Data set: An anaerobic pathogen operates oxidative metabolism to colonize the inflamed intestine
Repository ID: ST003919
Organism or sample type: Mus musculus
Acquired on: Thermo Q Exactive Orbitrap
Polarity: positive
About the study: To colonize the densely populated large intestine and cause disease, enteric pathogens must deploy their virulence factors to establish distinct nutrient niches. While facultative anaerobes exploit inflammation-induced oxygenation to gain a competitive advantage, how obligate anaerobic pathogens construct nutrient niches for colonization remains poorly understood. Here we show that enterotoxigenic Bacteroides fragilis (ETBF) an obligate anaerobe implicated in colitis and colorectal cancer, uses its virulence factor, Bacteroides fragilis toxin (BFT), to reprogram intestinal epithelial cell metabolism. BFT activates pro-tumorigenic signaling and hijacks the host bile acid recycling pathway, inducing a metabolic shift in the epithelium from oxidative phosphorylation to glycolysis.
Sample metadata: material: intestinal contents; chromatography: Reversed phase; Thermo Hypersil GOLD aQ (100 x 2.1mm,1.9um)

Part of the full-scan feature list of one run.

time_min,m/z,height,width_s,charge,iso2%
0.97,161.128,1.2e6,7,-,-
0.97,356.905,9.1e5,2,-,-
0.97,259.064,1.5e6,3,-,-
0.98,327.051,1.5e6,3,1,-
0.98,180.894,1.4e6,2,-,-
0.98,164.921,1.3e6,2,-,-
0.98,316.869,8.9e5,2,-,-
0.98,248.882,8.7e5,2,-,-
0.99,188.176,7.9e6,3,-,-
0.99,207.051,2.5e6,3,1,7
0.99,430.914,3.0e6,3,1,-
0.99,582.862,2.4e6,3,1,-
0.99,343.025,1.8e6,3,1,-
0.99,650.850,1.5e6,3,-,-
0.99,750.785,1.3e6,3,1,19
0.99,185.069,1.2e6,4,-,-
0.99,275.038,1.2e6,3,-,-
0.99,634.876,8.0e5,2,-,-
0.99,411.013,7.9e5,3,-,-
0.99,786.824,7.4e5,2,-,-
1.00,158.964,8.2e6,4,-,-
1.00,378.900,8.2e6,3,1,8
1.00,310.913,7.9e6,3,1,8
1.00,446.888,5.8e6,3,1,7
1.00,462.861,5.2e6,3,1,14
1.00,362.926,4.4e6,3,1,-
1.00,294.939,4.0e6,3,1,-
1.00,530.849,3.5e6,3,1,13
1.00,514.875,3.5e6,3,1,7
1.00,478.836,2.8e6,3,1,21
1.00,598.836,2.6e6,3,1,15
1.00,546.823,2.0e6,3,1,19
1.00,666.824,2.0e6,2,1,15
1.00,498.901,1.8e6,3,1,-
1.00,614.810,1.8e6,2,-,-
1.00,734.811,1.7e6,2,-,-
1.00,682.798,1.4e6,2,1,19
1.00,566.889,1.2e6,3,-,-
1.00,718.837,1.0e6,2,-,-
1.00,818.772,9.3e5,2,-,-
1.00,802.798,9.0e5,2,1,-
1.00,766.759,8.1e5,2,-,-
1.00,562.797,8.0e5,2,-,-
1.00,394.874,6.4e6,3,1,17
1.00,174.938,5.1e6,3,-,-
1.00,189.160,3.9e6,4,1,-
1.00,287.070,7.9e5,3,-,-
1.01,106.951,6.2e6,4,-,-
1.01,326.887,6.1e6,3,1,13
1.01,274.873,4.5e6,3,-,-
1.01,190.912,4.3e6,3,-,-
1.01,219.083,3.0e6,4,1,-
1.01,410.848,2.7e6,3,1,25
1.01,235.057,2.6e6,3,-,-
1.01,371.031,9.0e5,3,-,-
1.01,197.101,5.0e6,4,1,-
1.01,213.075,3.8e6,4,1,7
1.01,156.150,3.4e6,2,1,-
1.01,342.861,2.1e6,3,-,-
1.01,124.923,1.7e6,3,-,-
1.01,218.043,1.1e6,4,-,-
1.01,283.952,9.8e5,2,-,-
1.01,494.809,9.5e5,3,-,-
1.01,267.978,8.0e5,2,-,-
1.01,196.048,7.9e5,3,-,-
1.01,232.897,3.4e6,2,-,-
1.01,216.923,1.9e6,2,-,-
1.01,368.871,1.5e6,2,-,-
1.01,264.844,1.4e6,2,-,-
1.01,384.845,1.4e6,2,-,-
1.01,234.894,1.2e6,2,-,-
1.01,276.871,1.1e6,3,-,-
1.01,215.965,1.1e6,2,-,-
1.01,452.833,1.1e6,2,-,-
1.01,436.859,1.0e6,2,-,-
1.01,300.884,9.0e5,2,-,-
1.01,206.886,8.3e5,3,-,-
1.01,199.991,8.2e5,2,-,-
1.01,250.868,8.2e5,2,-,-
1.01,468.807,8.1e5,2,-,-
1.01,520.820,7.5e5,2,-,-
1.02,370.231,5.2e6,1,1,-
1.02,170.604,4.4e6,1,-,-
1.02,170.042,3.5e6,1,-,-
1.02,112.896,2.9e6,2,-,-
1.02,288.228,2.7e6,2,1,-
1.02,248.871,2.3e6,2,-,-
1.02,96.922,2.0e6,2,-,-
1.02,324.226,1.6e6,1,-,-
1.02,80.948,1.4e6,2,-,-
1.02,114.893,8.8e5,2,-,-
1.02,203.053,7.6e6,1,-,-
1.02,297.968,1.8e6,2,-,-
1.02,122.071,1.6e6,2,-,-
1.02,243.170,1.6e6,2,-,-
1.02,365.955,1.1e6,2,-,-
1.02,313.941,9.6e5,2,-,-
1.02,149.993,9.3e5,2,-,-
1.02,433.942,7.8e5,1,-,-
1.02,187.144,7.8e5,2,-,-
1.03,114.066,6.2e6,1,-,-
1.03,229.980,3.4e6,2,-,-
1.03,214.006,3.0e6,2,-,-
1.03,236.149,2.0e6,2,-,-
1.03,193.983,1.9e6,3,-,-
1.03,245.954,1.4e6,2,-,-
1.03,281.994,1.4e6,2,-,-
1.03,200.176,1.2e6,1,-,-
1.03,181.134,1.0e6,1,-,-
1.03,152.124,9.3e5,2,-,-
1.03,192.024,8.4e6,2,-,-
1.03,207.998,6.5e6,2,-,-
1.03,137.071,4.0e6,2,-,-
1.03,178.009,2.3e6,3,-,-
1.03,287.244,2.3e6,2,-,-
1.03,185.960,1.9e6,2,-,-
1.03,221.042,1.4e6,2,-,-
1.03,169.097,1.2e6,2,-,-
1.03,223.972,1.2e6,2,-,-
1.04,134.045,8.4e6,1,-,-
1.04,152.022,4.4e6,1,-,-
1.04,156.027,2.5e6,2,-,-
1.04,249.037,2.1e6,2,-,-
1.04,133.060,2.0e6,2,-,-
1.04,271.092,1.8e6,2,-,-
1.04,361.059,1.6e6,1,-,-
1.04,381.079,1.5e6,2,-,-
1.04,116.107,1.4e6,2,-,-
1.04,328.186,1.2e6,2,-,-
1.04,74.096,1.2e6,2,-,-
1.04,377.033,1.0e6,1,-,-
1.04,383.041,1.0e6,1,-,-
1.04,347.044,1.0e6,1,-,-
1.04,399.015,8.8e5,1,-,-
1.04,187.058,8.7e5,2,-,-
1.04,164.029,8.0e5,2,-,-
1.04,236.176,7.5e5,1,-,-
1.04,319.161,8.1e6,2,1,-
1.04,84.081,7.5e6,1,-,-
1.04,186.016,5.9e6,1,-,-
1.04,148.004,5.5e6,2,-,-
1.04,214.059,3.3e6,1,-,-
1.04,399.144,2.9e6,2,-,-
1.04,198.085,2.7e6,1,-,-
1.04,205.068,2.6e6,2,-,-
1.04,155.043,2.5e6,2,-,-
1.04,144.618,2.5e6,3,-,-
1.04,339.077,1.4e6,1,-,-
1.04,152.032,1.4e6,1,-,-
1.04,169.058,1.3e6,1,-,-
1.04,163.978,1.2e6,2,-,-
1.04,123.594,1.2e6,2,-,-
1.04,171.017,1.1e6,1,-,-
1.04,263.074,1.0e6,2,-,-
1.04,317.039,8.6e5,1,-,-
1.04,225.146,7.9e5,2,-,-
1.04,340.217,7.9e5,1,-,-
1.04,274.187,4.7e6,2,1,-
1.04,329.218,3.2e6,2,1,-
1.04,233.063,2.9e6,2,-,-
1.04,76.076,2.8e6,2,-,-
1.04,527.158,2.7e6,2,1,-
1.04,365.105,2.7e6,2,-,-
1.04,76.039,2.3e6,2,-,-
1.04,244.166,2.2e6,2,-,-
1.04,338.220,2.0e6,2,-,-
1.04,353.218,1.7e6,2,-,-
1.04,262.140,1.6e6,2,-,-
1.04,286.140,1.4e6,2,-,-
1.04,74.060,1.4e6,3,-,-
1.04,86.060,1.3e6,2,-,-
1.04,145.097,1.2e6,2,-,-
1.04,87.044,1.1e6,2,-,-
1.04,689.210,1.0e6,3,-,-
1.04,179.595,9.2e5,2,-,-
1.04,188.035,9.0e5,1,-,-
1.04,304.161,8.7e5,3,-,-
1.04,98.060,8.0e5,3,-,-
1.04,181.108,8.0e5,4,-,-
1.05,147.076,6.8e6,3,-,-
1.05,134.081,5.6e6,4,-,-
1.05,159.076,5.2e6,3,-,-
1.05,133.061,4.7e6,2,-,-
1.05,177.087,4.3e6,3,-,-
1.05,106.050,3.4e6,2,-,-
1.05,148.064,2.3e6,1,-,-
1.05,289.150,2.3e6,2,-,-
1.05,259.140,1.8e6,2,-,-
1.05,180.087,1.7e6,3,-,-
1.05,225.123,1.7e6,2,-,-
1.05,244.140,1.6e6,2,-,-
1.05,234.108,1.5e6,2,-,-
1.05,255.134,1.5e6,2,-,-
1.05,191.066,1.4e6,4,-,-
1.05,291.155,1.4e6,2,-,-
1.05,187.624,1.2e6,2,-,-
1.05,272.172,1.2e6,2,-,-
1.05,358.208,1.1e6,2,-,-
1.05,543.132,1.0e6,3,-,-
1.05,194.650,9.6e5,2,-,-
